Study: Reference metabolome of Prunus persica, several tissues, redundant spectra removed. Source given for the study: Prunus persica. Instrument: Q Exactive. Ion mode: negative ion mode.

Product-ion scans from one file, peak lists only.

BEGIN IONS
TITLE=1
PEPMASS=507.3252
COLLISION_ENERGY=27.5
59.0037 36
59.0138 100
61.9885 87
78.9094 39
92.1013 76
131.0694 47
168.0963 41
178.9425 44
266.0817 53
319.9877 43
334.9961 50
370.3936 53
378.9766 50
389.4491 49
447.8576 53
469.3689 52
507.3280 72
END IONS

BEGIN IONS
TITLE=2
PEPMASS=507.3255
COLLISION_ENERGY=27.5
59.0138 78
61.9884 47
78.9594 51
171.9045 60
222.1044 56
400.6523 58
469.3293 100
END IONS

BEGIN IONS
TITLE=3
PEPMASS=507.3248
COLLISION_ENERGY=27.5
78.9591 20
152.9964 32
279.2335 100
430.7155 3
469.3322 4
471.3476 53
END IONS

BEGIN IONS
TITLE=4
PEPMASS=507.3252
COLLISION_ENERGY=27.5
78.9590 21
92.1012 5
152.9961 30
279.2331 100
471.3479 22
END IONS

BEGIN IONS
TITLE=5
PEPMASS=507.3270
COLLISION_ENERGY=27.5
59.0139 100
61.0820 39
61.9884 92
63.0243 36
91.0071 37
135.9096 43
250.0913 38
279.2236 62
329.8332 40
346.1087 43
END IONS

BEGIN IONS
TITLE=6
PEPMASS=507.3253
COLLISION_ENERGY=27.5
78.9591 18
152.9961 28
279.2334 100
471.3493 28
END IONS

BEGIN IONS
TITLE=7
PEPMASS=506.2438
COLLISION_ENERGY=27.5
59.0138 4
61.9884 100
END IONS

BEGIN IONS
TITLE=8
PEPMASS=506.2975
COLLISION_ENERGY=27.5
61.9884 100
END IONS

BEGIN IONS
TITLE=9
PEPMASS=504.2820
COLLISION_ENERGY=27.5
61.9884 100
END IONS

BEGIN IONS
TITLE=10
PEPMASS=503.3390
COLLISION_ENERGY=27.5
59.0139 1
455.3098 1
457.3236 1
503.3391 100
END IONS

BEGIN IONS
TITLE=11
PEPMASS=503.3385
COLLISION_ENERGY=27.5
53.9955 1
59.0139 2
118.8355 1
119.0685 1
455.3155 2
457.3309 2
486.0957 1
503.3391 100
END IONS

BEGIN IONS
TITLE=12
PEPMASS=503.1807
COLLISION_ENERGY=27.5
78.9590 4
96.9601 100
END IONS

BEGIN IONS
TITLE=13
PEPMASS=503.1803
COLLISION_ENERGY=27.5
78.9590 6
96.9601 100
END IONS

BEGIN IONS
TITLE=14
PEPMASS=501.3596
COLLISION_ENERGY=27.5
59.0139 100
END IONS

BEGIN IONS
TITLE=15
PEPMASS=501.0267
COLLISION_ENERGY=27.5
59.0139 100
156.9994 5
159.0152 4
174.9926 29
201.0258 34
217.0033 90
359.0154 40
END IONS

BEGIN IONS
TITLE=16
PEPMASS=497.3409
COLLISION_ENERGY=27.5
175.0762 100
364.0361 77
384.2021 83
461.3678 93
END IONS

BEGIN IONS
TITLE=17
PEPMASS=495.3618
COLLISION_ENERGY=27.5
59.0140 39
61.9885 58
152.9959 92
245.0440 100
267.2326 85
303.3759 44
394.1994 41
END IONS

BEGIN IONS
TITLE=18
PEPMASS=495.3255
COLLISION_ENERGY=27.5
50.0780 78
57.0713 84
73.8959 99
136.9840 100
END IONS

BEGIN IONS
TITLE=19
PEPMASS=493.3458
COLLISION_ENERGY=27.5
55.4682 68
82.0697 88
90.3562 78
186.1034 98
362.1663 100
END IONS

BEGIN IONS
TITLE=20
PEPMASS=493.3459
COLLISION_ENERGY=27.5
59.0141 75
60.0556 73
67.9892 81
235.2111 100
378.1891 93
END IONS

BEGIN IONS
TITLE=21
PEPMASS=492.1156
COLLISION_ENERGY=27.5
61.9884 100
END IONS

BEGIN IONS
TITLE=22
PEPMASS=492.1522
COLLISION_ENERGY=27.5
59.0139 4
61.9884 100
END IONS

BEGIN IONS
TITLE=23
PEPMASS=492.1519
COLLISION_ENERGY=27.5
61.9884 100
END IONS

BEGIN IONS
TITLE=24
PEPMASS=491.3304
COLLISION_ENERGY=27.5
51.9340 45
61.9884 90
82.9324 61
118.0595 61
248.0931 61
304.9742 68
335.3339 61
372.0369 65
372.4380 63
399.4674 58
491.3351 100
END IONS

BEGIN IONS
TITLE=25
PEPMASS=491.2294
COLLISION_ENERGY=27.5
121.0296 100
END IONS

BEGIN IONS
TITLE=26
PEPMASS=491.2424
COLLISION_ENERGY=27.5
59.0140 100
73.9713 23
163.9133 24
175.1158 30
293.2121 31
430.8386 26
END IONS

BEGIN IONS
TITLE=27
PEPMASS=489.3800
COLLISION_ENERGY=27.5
59.0140 100
61.0122 19
68.9784 16
98.0188 16
END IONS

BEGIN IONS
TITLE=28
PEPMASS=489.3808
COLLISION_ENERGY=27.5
59.0139 100
END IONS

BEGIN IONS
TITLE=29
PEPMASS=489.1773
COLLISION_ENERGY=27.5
59.0139 100
148.0532 16
163.0766 11
END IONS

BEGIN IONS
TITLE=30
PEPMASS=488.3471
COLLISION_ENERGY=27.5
58.0063 1
59.0139 1
61.9885 3
63.0505 1
97.8872 1
111.8725 1
149.0059 1
208.9063 1
284.1689 1
306.2162 1
424.2928 1
426.2673 1
440.2873 1
452.2892 5
458.2985 10
470.2984 6
488.3528 100
END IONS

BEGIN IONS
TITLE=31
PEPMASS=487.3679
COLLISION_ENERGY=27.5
59.9026 91
61.9885 80
69.0039 94
105.9638 85
114.1186 91
199.0204 93
210.0616 99
279.7962 89
430.7031 100
END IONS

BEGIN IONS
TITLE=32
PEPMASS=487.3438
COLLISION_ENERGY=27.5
61.9884 3
73.0670 3
77.8886 2
106.9821 3
176.8533 3
407.3285 3
435.5287 3
441.3389 19
449.8003 3
487.3439 100
END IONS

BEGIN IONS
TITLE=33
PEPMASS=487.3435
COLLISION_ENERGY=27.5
389.6728 1
487.3439 100
END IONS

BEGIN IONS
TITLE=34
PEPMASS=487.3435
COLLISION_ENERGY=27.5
487.3437 100
END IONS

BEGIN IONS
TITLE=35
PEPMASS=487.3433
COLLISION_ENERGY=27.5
487.3437 100
END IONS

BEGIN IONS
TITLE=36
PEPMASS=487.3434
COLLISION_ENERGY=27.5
92.1005 1
487.3438 100
END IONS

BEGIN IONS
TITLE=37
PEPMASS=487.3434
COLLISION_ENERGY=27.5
469.3316 1
487.3437 100
END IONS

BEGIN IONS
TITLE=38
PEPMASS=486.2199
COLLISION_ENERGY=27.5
61.9884 100
END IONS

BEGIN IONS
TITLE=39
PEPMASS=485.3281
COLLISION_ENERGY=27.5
485.3281 100
END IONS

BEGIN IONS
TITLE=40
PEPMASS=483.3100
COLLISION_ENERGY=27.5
92.1073 7
181.1552 7
283.2643 100
483.3110 13
END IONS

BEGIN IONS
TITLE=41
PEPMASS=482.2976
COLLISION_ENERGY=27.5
61.9884 100
END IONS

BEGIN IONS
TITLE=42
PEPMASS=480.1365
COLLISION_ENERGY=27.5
61.9884 100
END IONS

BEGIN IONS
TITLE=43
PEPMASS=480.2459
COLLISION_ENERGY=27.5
61.9884 100
END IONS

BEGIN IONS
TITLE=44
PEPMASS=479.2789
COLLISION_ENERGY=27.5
59.0138 9
61.9885 6
182.7895 5
279.2334 100
350.0478 5
377.0857 5
END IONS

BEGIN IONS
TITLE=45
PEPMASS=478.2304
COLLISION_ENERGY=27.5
61.9884 100
END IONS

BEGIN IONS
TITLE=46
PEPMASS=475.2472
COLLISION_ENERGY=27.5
56.9763 54
59.0139 100
60.9731 56
66.9661 53
END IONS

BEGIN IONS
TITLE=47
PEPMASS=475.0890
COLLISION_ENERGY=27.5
71.0138 18
115.0038 9
121.0296 100
237.0408 9
END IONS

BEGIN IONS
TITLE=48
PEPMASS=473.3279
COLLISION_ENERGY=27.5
59.0139 9
59.9537 1
61.9884 1
69.9861 1
92.1083 1
115.9200 1
167.0972 1
473.3275 100
END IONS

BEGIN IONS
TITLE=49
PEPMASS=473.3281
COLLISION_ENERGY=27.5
59.0139 100
78.9591 5
473.3256 23
END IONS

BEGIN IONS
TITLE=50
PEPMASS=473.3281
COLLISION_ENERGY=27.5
59.0139 100
78.9591 5
473.3256 23
END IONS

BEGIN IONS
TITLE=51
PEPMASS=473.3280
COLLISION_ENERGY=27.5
59.0139 1
407.2965 1
473.3282 100
END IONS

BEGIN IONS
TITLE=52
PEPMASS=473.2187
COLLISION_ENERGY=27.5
59.0139 100
END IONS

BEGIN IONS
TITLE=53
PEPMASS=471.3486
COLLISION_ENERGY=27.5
59.0139 5
71.0505 3
97.0662 1
141.8921 1
147.8921 1
212.0621 1
303.7176 1
407.3331 7
425.3072 1
427.3649 1
441.3022 4
453.3411 2
471.3524 100
END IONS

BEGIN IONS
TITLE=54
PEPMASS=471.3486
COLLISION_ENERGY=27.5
471.3488 100
END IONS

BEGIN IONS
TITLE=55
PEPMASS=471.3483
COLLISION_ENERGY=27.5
471.3488 100
END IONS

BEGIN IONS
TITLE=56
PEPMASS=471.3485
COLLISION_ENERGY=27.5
92.1083 1
407.3319 1
471.3488 100
END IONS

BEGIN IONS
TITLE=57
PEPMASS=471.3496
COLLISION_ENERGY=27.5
92.1083 1
471.3486 100
END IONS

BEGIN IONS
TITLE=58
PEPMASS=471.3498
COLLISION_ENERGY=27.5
423.3266 1
471.3488 100
END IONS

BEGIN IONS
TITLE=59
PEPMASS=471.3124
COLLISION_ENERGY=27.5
57.0347 3
59.0139 13
61.9886 6
471.3097 100
END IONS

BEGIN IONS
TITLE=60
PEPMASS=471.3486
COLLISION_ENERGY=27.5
471.3488 100
END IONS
